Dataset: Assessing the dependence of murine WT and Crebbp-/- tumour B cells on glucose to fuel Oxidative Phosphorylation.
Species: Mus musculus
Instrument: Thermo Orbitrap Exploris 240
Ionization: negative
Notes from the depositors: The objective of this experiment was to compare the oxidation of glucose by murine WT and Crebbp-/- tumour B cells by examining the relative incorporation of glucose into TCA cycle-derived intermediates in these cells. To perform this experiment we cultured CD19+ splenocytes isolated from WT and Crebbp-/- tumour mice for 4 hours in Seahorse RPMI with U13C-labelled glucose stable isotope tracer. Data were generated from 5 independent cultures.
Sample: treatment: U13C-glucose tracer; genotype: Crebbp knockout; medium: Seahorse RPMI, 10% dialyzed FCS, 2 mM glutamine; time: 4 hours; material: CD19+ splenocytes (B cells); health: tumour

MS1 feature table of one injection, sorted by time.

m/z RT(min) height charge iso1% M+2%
122.968 2.15 4.6e4 - - -
80.965 2.16 5.6e5 - - -
154.041 2.16 3.6e5 - - -
176.010 2.16 2.5e5 - - -
213.964 2.16 7.3e4 - - -
299.259 2.16 5.7e4 - - -
812.544 2.16 3.8e4 - - -
194.906 2.18 6.5e4 - - -
298.914 2.18 4.4e4 - - -
760.513 2.20 6.7e4 - - -
103.999 2.21 3.3e5 - - -
276.932 2.21 7.2e4 - - -
220.936 2.21 7.0e4 - - -
788.544 2.21 4.3e4 - - -
98.025 2.23 4.4e5 - - -
168.059 2.23 4.7e4 - - -
122.025 2.23 4.4e4 - - -
285.207 2.23 3.8e4 - - -
115.030 2.24 2.2e5 - - -
91.030 2.24 3.8e4 - - -
100.946 2.26 6.4e5 - - -
80.965 2.26 5.5e5 - - -
176.010 2.26 5.3e5 - - -
106.041 2.26 1.9e5 - - -
129.019 2.29 4.9e5 - - -
75.000 2.29 7.2e4 - - -
470.009 2.29 4.8e4 - - -
491.991 2.29 4.2e4 - - -
154.041 2.30 4.2e5 - - -
207.012 2.32 1.3e5 - - -
90.042 2.32 4.6e4 - - -
283.228 2.32 3.8e4 - - -
197.958 2.33 5.2e4 - - -
325.311 2.33 4.1e4 - - -
129.019 2.35 5.8e5 - - -
197.155 2.35 1.7e5 - - -
342.998 2.35 3.8e4 - - -
211.170 2.37 6.2e4 - - -
166.066 2.37 4.4e4 - - -
140.025 2.38 4.1e5 - - -
